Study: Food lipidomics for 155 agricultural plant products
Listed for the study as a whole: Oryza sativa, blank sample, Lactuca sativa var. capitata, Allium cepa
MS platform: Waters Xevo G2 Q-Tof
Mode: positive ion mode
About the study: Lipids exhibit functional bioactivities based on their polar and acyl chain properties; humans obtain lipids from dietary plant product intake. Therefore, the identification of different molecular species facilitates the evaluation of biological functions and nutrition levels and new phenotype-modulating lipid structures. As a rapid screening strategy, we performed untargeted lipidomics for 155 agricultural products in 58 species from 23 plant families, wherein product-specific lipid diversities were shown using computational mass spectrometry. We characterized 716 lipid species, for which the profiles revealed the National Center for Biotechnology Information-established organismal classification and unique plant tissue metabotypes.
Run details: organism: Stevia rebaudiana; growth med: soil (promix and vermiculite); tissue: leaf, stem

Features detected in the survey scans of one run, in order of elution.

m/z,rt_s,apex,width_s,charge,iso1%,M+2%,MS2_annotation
416.205,15,3.5e3,4,-,-,-,
118.086,15,2.8e3,4,-,-,-,
449.108,15,2.8e3,7,1,25,-,
417.187,16,2.1e4,4,1,18,-,
303.049,16,1.9e4,8,1,15,-,
199.169,16,1.2e4,6,1,14,-,
291.046,16,6.3e3,4,-,-,-,
287.052,16,4.6e3,8,-,-,-,
156.043,16,2.4e3,4,-,-,-,
289.031,16,2.4e3,4,-,-,-,
378.247,18,1.2e4,8,1,24,-,
348.271,18,2.0e3,8,-,-,-,
362.252,21,1.3e5,8,1,21,4,
346.257,21,7.0e4,8,1,20,-,
492.314,21,1.4e4,10,-,-,-,
360.237,21,1.1e4,6,-,-,-,
344.242,21,9.4e3,8,1,21,-,
481.276,21,4.2e3,8,-,-,-,
342.227,21,3.9e3,12,1,18,-,
440.249,21,1.9e3,6,-,-,-,
330.263,23,4.8e4,9,1,20,-,
822.409,23,2.2e4,8,1,40,-,
361.091,23,1.5e4,8,1,17,-,
466.262,23,9.5e3,8,-,-,-,
319.226,23,7.8e3,9,1,18,-,
643.332,23,7.3e3,8,1,37,-,
805.384,23,7.0e3,8,-,-,-,
328.247,23,3.8e3,10,-,-,-,
487.165,23,2.9e3,9,-,-,-,
325.115,24,5.4e3,12,1,22,-,
281.138,26,1.1e4,9,1,18,-,
179.070,26,6.8e3,12,1,13,-,
283.154,27,1.2e4,10,1,20,-,
181.086,27,8.2e3,18,1,16,-,
576.372,27,3.8e3,9,-,-,-,
660.357,27,3.1e3,12,-,-,-,
295.153,29,4.9e3,8,1,21,-,
361.236,29,3.4e3,8,-,-,-,
362.244,29,2.0e3,6,-,-,-,
301.216,30,2.6e3,9,-,-,-,
774.461,31,1.9e3,3,-,-,-,
297.169,35,2.6e4,9,1,19,3,
269.207,42,2.6e3,3,-,-,-,
319.226,45,4.4e3,10,-,-,-,
772.440,45,1.8e3,12,-,-,-,
311.184,46,1.5e4,8,1,16,3,
269.201,46,3.4e3,8,-,-,-,
321.242,47,1.9e4,8,1,20,2,
268.191,47,4.4e3,7,-,-,-,
267.185,48,6.4e3,7,-,-,-,
361.235,49,3.3e3,9,1,34,6,
401.228,49,2.4e3,6,-,-,-,
283.205,50,4.0e3,7,1,28,-,
301.216,51,7.2e3,9,-,-,-,
255.210,51,4.7e3,17,-,-,-,
322.273,52,3.7e3,7,-,-,-,
548.322,52,1.9e3,9,-,-,-,
305.247,53,6.1e3,7,-,-,-,
303.231,54,1.6e4,8,1,21,-,C20H31O2+
273.221,54,1.2e4,8,1,19,-,
783.497,54,1.8e3,7,-,-,-,
285.221,56,1.1e4,8,1,18,-,
245.226,56,3.2e3,8,1,20,-,
363.252,56,7.6e3,8,1,22,7,
287.236,56,6.8e3,17,1,21,-,
403.244,56,3.9e3,7,-,-,-,
304.237,57,3.3e3,5,-,-,-,
345.242,57,2.4e3,8,-,-,-,
275.235,57,1.9e3,7,1,30,-,
325.203,60,2.3e3,8,1,21,-,
316.284,62,2.4e4,8,1,19,-,
207.175,66,3.3e3,6,1,18,-,
305.247,67,5.5e3,7,1,27,24,
600.413,68,2.2e3,8,-,-,-,
599.408,69,5.1e3,8,-,-,-,
285.221,73,9.5e3,6,1,26,-,
303.231,73,4.2e3,6,1,19,-,
345.242,74,1.5e4,6,1,26,-,
363.254,74,2.6e3,8,-,-,-,
363.250,75,3.5e3,7,-,-,-,
309.119,75,3.4e3,7,-,-,-,
257.226,75,3.1e3,9,-,-,-,
744.538,75,3.0e3,6,-,-,-,
364.289,75,2.0e3,6,-,-,-,
347.257,77,4.5e4,7,1,25,-,
729.529,77,1.4e4,5,1,48,14,
365.270,77,4.9e3,5,1,25,-,
187.149,77,4.6e3,7,-,-,-,
751.510,77,4.5e3,6,1,41,9,
746.553,77,3.6e3,7,1,50,16,
149.024,77,3.4e3,7,-,-,-,
329.247,77,2.9e3,6,-,-,-,
179.143,77,2.1e3,7,-,-,-,
711.517,77,1.9e3,7,1,59,-,
281.165,81,2.5e3,6,1,26,-,
183.138,81,2.0e3,5,-,-,-,
139.113,82,2.1e3,10,-,-,-,
518.325,82,3.4e3,10,1,23,-,
287.236,86,7.9e5,15,1,20,3,C20H31O+
340.283,86,1.4e5,8,1,23,-,C20H38NO3+
305.246,86,8.9e4,8,1,22,3,C20H33O2+
322.273,86,5.3e4,9,1,21,-,
667.488,86,3.5e4,8,1,45,-,
345.239,86,2.7e4,8,1,23,-,
347.293,86,2.1e4,8,-,-,-,
229.195,86,1.4e4,16,1,17,-,
271.240,86,1.3e4,6,-,-,-,
149.096,86,1.2e4,8,1,9,-,
361.213,86,4.5e3,6,-,-,-,
231.211,86,4.2e3,12,-,-,-,
215.179,86,3.7e3,10,-,-,-,
651.516,86,2.1e3,12,-,-,-,
285.220,90,1.9e3,8,-,-,-,
347.258,92,1.2e5,9,1,26,4,C22H35O3+
746.555,92,3.1e4,7,1,57,-,
365.268,92,3.1e4,7,1,22,3,
382.295,92,1.4e4,9,-,-,-,
231.175,92,1.3e4,11,1,19,-,
205.159,92,8.6e3,15,1,20,-,
137.133,92,6.0e3,15,-,-,-,
163.111,92,3.2e3,9,-,-,-,
217.195,92,3.2e3,11,-,-,-,
193.159,92,3.2e3,15,-,-,-,
151.148,92,1.8e3,11,-,-,-,
269.226,94,3.7e5,11,1,24,-,C20H29+
259.242,94,1.1e5,11,1,21,2,C19H31+
201.164,94,5.2e4,11,1,15,-,C15H21+
751.510,94,4.3e4,9,1,49,13,
175.149,94,3.4e4,11,1,15,-,
219.175,94,2.6e4,11,1,17,-,
213.164,94,2.5e4,11,1,19,-,
177.164,94,2.4e4,15,1,16,-,
189.164,94,2.1e4,11,1,14,-,
173.133,94,2.0e4,11,1,14,-,
159.118,94,1.8e4,11,1,15,-,
187.149,94,1.8e4,11,1,19,-,
163.148,94,1.6e4,11,-,-,-,
191.180,94,1.6e4,13,1,16,-,
329.248,94,1.4e4,11,1,22,-,
243.211,94,1.2e4,18,1,18,-,
161.133,94,1.1e4,9,1,11,-,
149.133,94,9.8e3,11,1,14,-,
191.144,94,9.4e3,10,-,-,-,
199.149,94,8.9e3,11,1,15,-,
119.086,94,8.4e3,9,1,13,-,
387.250,94,7.9e3,9,-,-,-,
177.128,94,7.9e3,9,-,-,-,
207.176,94,7.4e3,15,1,18,-,
203.179,94,7.1e3,17,1,16,-,
227.179,94,7.0e3,12,-,-,-,
135.117,94,6.6e3,11,-,-,-,
217.159,94,5.4e3,11,1,17,-,
123.117,94,5.4e3,11,1,15,-,
147.117,94,5.2e3,9,-,-,-,
185.133,94,5.2e3,9,1,12,-,
145.101,94,5.2e3,9,-,-,-,
133.102,94,4.7e3,11,-,-,-,
109.101,94,4.2e3,11,-,-,-,
151.113,94,4.1e3,9,-,-,-,
121.102,94,4.0e3,15,1,10,-,
107.086,94,3.5e3,9,-,-,-,
591.478,94,3.4e3,13,-,-,-,
241.197,94,2.0e3,13,-,-,-,
157.102,94,1.8e3,11,-,-,-,
272.244,97,3.6e3,18,1,13,-,
389.264,97,3.3e3,7,-,-,-,
285.223,100,4.2e3,5,1,18,-,
345.242,100,3.9e3,3,1,23,-,
520.337,101,9.9e3,6,1,30,-,
854.518,103,1.8e3,9,-,-,-,
207.175,105,4.8e3,8,1,14,-,
289.253,107,1.0e5,6,1,21,3,C20H33O+
271.242,107,3.4e4,6,1,21,-,C20H31+
306.279,107,2.2e4,6,1,24,-,
504.322,107,1.7e4,5,-,-,-,
487.296,107,9.1e3,5,1,27,-,
329.245,107,7.6e3,6,1,20,-,
324.289,107,5.1e3,4,-,-,-,
545.350,107,3.9e3,6,1,11,22,
228.232,109,2.0e3,7,-,-,-,
995.801,110,1.2e4,4,2,66,-,
995.552,110,1.1e4,4,2,105,-,
742.469,110,7.7e3,7,1,46,-,
995.300,110,4.3e3,5,-,-,-,
1327.064,110,4.1e3,5,1,74,-,
1327.737,110,4.0e3,4,-,-,-,
747.422,110,2.1e3,7,-,-,-,
999.304,112,4.4e3,4,-,-,-,
999.559,112,3.2e3,4,-,-,-,
740.454,113,1.2e4,9,1,50,-,
385.330,113,9.4e3,5,1,21,4,
758.462,113,5.2e3,6,1,45,-,
745.411,113,2.9e3,12,1,56,-,
496.338,114,1.3e4,6,1,27,5,LPC 16:0; C24H50NO7P [M+H]+
454.294,115,2.5e3,5,-,-,-,
454.290,116,2.2e3,5,-,-,-,
287.237,117,5.5e3,5,1,19,-,
385.324,117,2.1e3,2,-,-,-,
991.803,117,1.3e4,3,1,11,-,
991.551,117,8.7e3,3,2,115,-,
992.305,117,5.5e3,4,1,7,-,
991.302,117,5.0e3,3,-,-,-,
269.226,117,2.7e3,4,-,-,-,
305.246,118,7.2e3,4,1,23,-,
995.305,118,4.4e3,3,1,19,-,
995.058,118,2.6e3,3,2,120,-,
393.278,118,2.3e3,4,1,31,-,
995.814,119,1.9e3,3,1,12,-,
742.461,119,2.0e3,2,-,-,-,
375.267,120,4.8e3,4,1,26,-,
301.215,120,3.0e3,4,-,-,-,
882.539,121,2.2e3,3,1,39,-,
522.354,122,3.7e3,6,-,-,-,
619.430,122,6.7e3,4,1,41,-,
618.425,122,6.5e3,5,-,-,-,
686.444,124,3.2e3,5,1,44,-,
744.482,124,2.0e3,2,-,-,-,
336.325,125,6.2e3,5,1,31,-,
259.205,125,1.9e3,3,-,-,-,
285.219,125,1.9e3,7,-,-,-,
742.468,127,1.9e3,6,-,-,-,
840.541,129,4.1e3,5,1,43,-,
352.319,129,5.6e3,5,1,26,-,
856.537,129,4.5e3,4,1,53,14,
629.257,129,3.9e3,4,1,61,21,
838.526,129,2.3e3,6,1,47,-,
566.378,130,1.6e5,5,1,32,7,
383.312,130,2.3e3,5,-,-,-,
712.459,131,3.0e3,7,1,36,-,
371.253,132,3.0e3,8,-,-,-,
271.242,133,1.4e5,5,1,24,3,C20H31+
331.262,133,4.0e4,5,1,28,-,
289.252,133,1.5e4,5,1,22,-,
719.517,133,7.5e3,5,-,-,-,
189.164,133,6.8e3,5,-,-,-,
191.179,133,6.6e3,5,-,-,-,
349.274,133,6.4e3,5,-,-,-,
215.180,133,6.4e3,5,-,-,-,
163.148,133,5.8e3,5,-,-,-,
179.180,133,5.0e3,4,-,-,-,
201.164,133,4.7e3,5,-,-,-,
229.195,133,4.0e3,5,-,-,-,
177.165,133,3.9e3,5,-,-,-,
175.149,133,3.3e3,5,-,-,-,
243.211,133,2.6e3,7,-,-,-,
161.133,133,2.3e3,4,-,-,-,
119.086,133,2.2e3,4,-,-,-,
313.256,133,2.0e3,5,-,-,-,
147.117,133,1.9e3,5,-,-,-,
315.252,138,4.3e4,5,-,-,-,C18H35O4+
259.191,138,2.7e3,5,-,-,-,
800.496,138,1.9e3,10,-,-,-,
726.475,140,1.1e4,3,1,41,-,
646.456,140,1.9e3,6,1,66,-,
413.361,141,1.1e4,4,1,25,-,
731.429,141,3.7e3,4,-,-,-,
256.263,142,1.1e4,3,1,20,-,
826.526,143,2.6e3,5,-,-,-,
559.397,143,2.3e3,4,1,38,-,
738.474,143,3.8e3,4,-,-,-,
565.403,145,4.7e3,5,-,-,-,
784.470,145,3.5e3,4,1,26,-,
1158.661,147,3.6e3,4,3,171,-,
366.299,148,1.0e4,4,1,23,-,
189.165,148,3.1e3,4,-,-,-,
331.265,148,1.9e3,3,-,-,-,
601.420,152,1.2e5,7,1,42,9,C40H57O4+
583.411,152,3.9e4,9,1,42,15,
565.399,152,1.4e4,9,1,45,-,
600.414,154,5.8e4,13,-,-,-,
181.124,154,3.8e3,11,-,-,-,
567.413,154,3.4e3,8,1,30,-,
599.408,155,5.2e3,7,-,-,-,
617.418,155,2.0e3,7,-,-,-,
636.423,155,1.9e3,5,-,-,-,
828.533,156,6.5e3,5,-,-,-,
824.546,157,8.5e3,8,1,58,22,
840.539,157,5.2e3,10,1,49,-,
829.520,157,4.7e3,4,-,-,-,
1076.879,157,1.9e3,6,3,200,-,
786.488,158,9.1e3,4,1,46,-,
282.221,159,2.2e4,4,1,20,-,
1153.332,159,4.1e3,4,3,207,-,
601.422,162,2.6e5,5,1,42,10,C40H57O4+
986.603,162,6.6e3,5,1,58,-,
1072.233,162,3.3e3,3,-,-,-,
1072.887,162,2.1e3,4,-,-,-,
1071.564,162,2.1e3,5,1,92,-,
970.603,163,2.5e3,6,1,52,-,
491.344,163,1.8e3,5,-,-,-,
968.589,164,2.0e3,7,-,-,-,
822.535,165,3.8e3,5,-,-,-,
805.532,165,2.0e3,5,-,-,-,
842.548,165,1.9e3,6,1,42,-,
964.614,165,1.9e3,6,1,54,-,
441.394,166,2.9e3,4,1,29,-,
762.489,167,1.2e4,4,1,37,11,
284.293,167,1.1e4,4,1,21,-,
800.506,168,3.1e3,5,-,-,-,
420.785,169,1.9e3,8,-,-,-,
1071.559,171,2.4e3,7,3,190,-,
228.196,171,2.1e3,3,-,-,-,
311.236,171,1.9e3,6,-,-,-,
433.795,173,2.7e3,10,2,39,-,
567.414,173,2.1e3,5,1,51,-,
848.577,173,4.9e3,8,1,74,-,
813.508,176,3.1e3,8,-,-,-,
1066.229,176,2.9e3,4,1,106,-,
824.549,176,3.7e4,5,1,48,16,
776.507,176,4.8e3,3,1,32,11,
829.503,176,3.1e3,6,1,63,-,
823.544,176,2.8e3,6,-,-,-,
611.465,177,1.1e4,5,1,34,9,
808.552,177,1.0e4,6,-,-,-,
773.515,177,9.7e3,5,1,52,-,
811.502,177,2.1e3,6,-,-,-,
806.537,179,1.1e4,8,1,52,-,
789.508,179,5.6e3,6,-,-,-,
790.519,179,4.8e3,5,-,-,-,
627.461,179,2.7e3,6,1,49,-,
603.429,183,5.0e3,8,-,-,-,
442.800,183,3.0e3,5,2,53,-,
850.592,184,1.4e4,8,1,52,-,
434.803,184,4.7e3,8,2,57,-,
965.622,184,2.6e3,5,-,-,-,
421.784,184,2.3e3,9,2,71,-,
585.427,186,1.9e4,8,1,38,7,
421.778,186,2.5e3,10,-,-,-,
391.283,187,4.6e4,6,1,27,6,
149.024,187,1.5e4,8,1,10,-,
584.419,187,8.0e3,10,-,-,-,
279.159,187,7.8e3,8,1,13,-,
167.034,187,7.3e3,9,-,-,-,
209.081,187,2.3e3,8,-,-,-,
814.544,189,2.5e3,10,-,-,-,
395.366,190,1.4e4,6,1,28,-,
806.527,190,4.6e3,9,-,-,-,
593.456,190,4.5e3,9,-,-,-,
775.525,190,1.8e3,10,-,-,-,
808.548,192,1.6e4,13,1,54,19,
849.579,192,2.8e3,13,-,-,-,
796.546,192,2.0e3,10,1,51,-,
856.519,193,1.2e5,5,1,50,20,SQDG 36:6; C45H74O12S [M+NH4]+
826.588,193,1.3e4,10,-,-,-,
430.801,193,4.0e3,7,2,53,-,
401.783,193,2.6e3,8,2,57,-,
784.544,194,3.0e4,5,1,47,14,
409.777,194,3.4e3,5,2,35,-,
339.270,194,2.9e3,5,2,42,-,
422.807,194,2.6e3,8,-,-,-,
383.367,195,1.0e4,3,-,-,-,
580.455,195,6.5e3,4,-,-,-,
853.595,195,1.9e3,12,1,43,-,
852.604,196,4.1e3,11,1,36,19,
828.584,196,3.4e3,13,1,41,-,
592.454,197,2.2e4,5,1,39,-,
395.367,197,2.1e4,5,1,32,-,
790.553,197,3.6e3,5,1,50,-,
832.522,198,6.4e3,5,1,27,-,
738.502,198,3.7e3,4,-,-,-,
816.570,198,2.3e3,5,1,26,-,
772.544,198,1.9e3,7,1,37,-,
425.799,199,3.3e3,11,2,63,-,
338.342,201,1.2e5,6,1,26,3,
811.568,201,2.1e3,12,1,43,-,
858.534,202,4.4e4,5,1,47,-,
334.269,202,1.8e3,8,-,-,-,
397.382,204,4.2e4,7,1,33,-,
594.470,204,3.0e4,7,1,37,8,C35H64NO6+
597.483,204,2.0e3,10,-,-,-,
969.560,206,3.9e3,7,-,-,-,
970.548,206,2.8e3,8,-,-,-,
551.422,207,4.2e5,7,1,42,10,
568.424,207,5.9e4,7,-,-,-,
569.430,207,5.2e4,7,1,38,-,
953.557,207,2.9e4,9,-,-,-,
459.361,207,6.8e3,5,-,-,-,
345.257,207,6.3e3,7,-,-,-,
175.149,207,4.6e3,7,-,-,-,
549.404,207,2.4e3,7,-,-,-,
419.317,207,2.2e3,11,-,-,-,
567.416,209,1.5e4,9,-,-,-,
585.429,209,1.4e4,7,1,39,-,
784.547,209,4.9e3,12,1,31,-,
826.592,209,3.9e3,7,-,-,-,
627.471,209,3.9e3,9,-,-,-,
550.415,209,2.2e3,7,-,-,-,
954.608,211,1.1e6,6,1,53,17,
834.534,211,6.6e4,8,-,-,-,
335.262,211,3.4e3,14,-,-,-,
760.507,213,1.7e5,12,1,45,-,
743.481,213,9.2e4,7,1,42,-,
572.472,213,4.2e4,9,-,-,-,
850.541,213,7.5e3,9,-,-,-,
851.381,213,2.5e3,11,1,32,-,
377.283,215,3.2e3,10,-,-,-,
778.533,218,2.7e5,9,1,49,-,C44H76NO8P [M+H]+
762.522,218,1.3e5,13,1,46,14,PG 34:3; C40H73O10P [M+NH4]+
573.485,218,9.1e4,13,1,42,-,
1489.989,218,1.4e4,7,-,-,-,
